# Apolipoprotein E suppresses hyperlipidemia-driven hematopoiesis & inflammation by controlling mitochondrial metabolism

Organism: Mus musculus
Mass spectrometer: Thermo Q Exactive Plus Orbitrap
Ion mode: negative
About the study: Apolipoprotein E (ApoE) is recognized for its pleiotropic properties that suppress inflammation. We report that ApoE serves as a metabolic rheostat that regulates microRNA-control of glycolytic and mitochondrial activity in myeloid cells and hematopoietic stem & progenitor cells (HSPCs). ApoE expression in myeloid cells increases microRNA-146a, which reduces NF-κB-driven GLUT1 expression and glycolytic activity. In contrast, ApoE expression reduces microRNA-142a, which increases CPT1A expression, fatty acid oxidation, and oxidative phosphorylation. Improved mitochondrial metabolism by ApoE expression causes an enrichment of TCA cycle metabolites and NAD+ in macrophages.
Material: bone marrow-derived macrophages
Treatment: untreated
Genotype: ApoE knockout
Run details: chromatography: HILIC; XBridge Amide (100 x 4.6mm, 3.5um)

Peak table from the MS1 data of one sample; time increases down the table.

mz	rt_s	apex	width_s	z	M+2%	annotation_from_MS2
398.1201	631	1.9e6	10	1	-
141.0629	634	2.4e6	24	-	-
140.9978	634	1.7e6	18	-	-
117.0194	636	5.4e6	10	-	-	C4H5O4-
221.0045	636	2.1e6	10	-	-
199.0227	636	1.7e6	10	-	-
303.0076	637	1.4e6	10	-	-
224.0234	639	1.2e7	117	-	-
307.0276	639	3.5e6	116	-	-
186.0384	639	2.3e6	11	-	-
798.0504	641	1.7e6	111	-	-
141.3624	641	1.3e6	10	-	-
119.0350	642	6.2e6	21	-	-
140.9549	642	1.5e6	18	-	-
305.0378	642	1.2e6	108	-	-
141.0118	644	5.5e6	46	-	-
116.9725	647	3.8e6	46	-	-
879.0516	647	2.8e6	113	1	-
756.0463	647	2.3e6	111	-	-
61.2282	649	2.3e6	72	-	-
140.9564	649	1.5e6	51	-	-
305.0233	650	2.0e8	117	1	-
223.0201	650	1.8e8	117	-	-
387.0266	650	1.6e8	114	1	2
469.0296	650	9.6e7	114	1	3
551.0317	650	5.8e7	114	1	4
633.0382	650	3.5e7	114	1	5
715.0425	650	2.1e7	111	1	-
797.0470	650	7.7e6	113	-	-
141.0113	650	5.4e6	34	-	-
214.0487	650	4.2e6	11	1	-
141.0608	650	2.0e6	16	-	-
296.0517	650	1.6e6	11	-	-
70.3402	650	1.2e6	34	-	-
61.2273	650	1.1e6	70	-	-
141.3632	652	1.3e6	23	-	-
140.9985	652	1.2e6	8	-	-
838.0509	655	1.8e6	46	1	-
797.5489	655	1.2e6	67	-	-
140.9719	660	2.3e6	38	-	-
146.0458	662	7.6e6	7	1	-	C5H9NO4 [M-H]-
119.0350	662	6.4e6	11	-	-
127.0013	662	2.0e6	26	-	-
124.0016	662	1.7e6	119	-	-
141.0349	662	1.1e6	31	-	-
250.0310	665	4.0e6	11	1	-
228.0491	665	2.7e6	11	1	-
414.0375	665	2.4e6	13	1	-
578.0445	665	2.4e6	11	1	-
141.0611	665	2.0e6	13	-	-
660.0488	665	1.5e6	11	1	-
332.0343	667	2.8e6	11	1	-
168.0280	667	2.6e6	11	-	-
496.0402	667	2.1e6	11	1	-
140.6711	668	1.4e6	29	-	-
742.0529	668	1.2e6	11	1	-
141.0244	672	2.6e6	121	-	-
141.1912	672	1.6e6	10	-	-
119.0350	673	6.7e6	10	-	-
143.0211	673	5.8e6	121	-	-
141.0215	673	4.1e6	116	-	-
141.0630	673	2.3e6	10	-	-
141.0787	673	1.5e6	38	-	-
223.0086	673	1.4e6	117	-	-
223.0292	673	1.1e6	117	-	-
141.0116	675	5.7e6	18	-	-
140.9725	675	2.0e6	11	-	-
141.0123	677	4.0e6	17	-	-
60.0172	678	4.0e6	10	-	-
141.0615	680	1.2e6	15	-	-
400.0221	680	1.1e6	10	1	-
239.0773	682	8.0e6	15	1	2
265.0749	682	5.1e6	20	1	3
179.0562	682	4.5e6	15	1	-
236.0153	682	4.3e6	12	1	-
214.0334	682	3.8e6	12	-	-
301.0518	682	3.7e6	17	1	32
133.0144	682	2.5e6	13	1	-	Malic acid, C4H6O5 [M-H]-
318.0187	682	2.2e6	10	1	-
132.0304	683	2.4e7	10	1	1	C4H7NO4 [M-H]-
179.0383	683	6.1e6	25	1	-	C6H11O4S-
60.0171	683	4.5e6	17	-	-
221.0308	683	2.6e6	15	1	-
119.0171	685	4.7e6	13	1	4
89.0247	685	3.1e6	8	-	-
116.9726	685	2.8e6	42	-	-
60.0172	690	4.2e6	7	1	-
61.0180	690	2.4e6	207	-	-
89.0247	692	3.7e6	8	-	-
60.0171	695	4.4e6	27	-	-
65.0145	700	1.2e6	27	-	-
155.0018	703	8.9e6	34	-	-
116.0718	703	1.5e6	43	-	-	C5H10NO2-
89.0247	707	4.1e6	17	-	-	C3H5O3-
307.1149	712	2.2e6	12	1	2
65.0146	713	1.1e6	15	-	-
89.0247	722	4.6e6	19	-	-
88.0407	725	2.1e6	144	-	-	C3H6NO2-
155.0019	727	9.0e6	22	-	-
89.0247	729	4.7e6	24	-	-
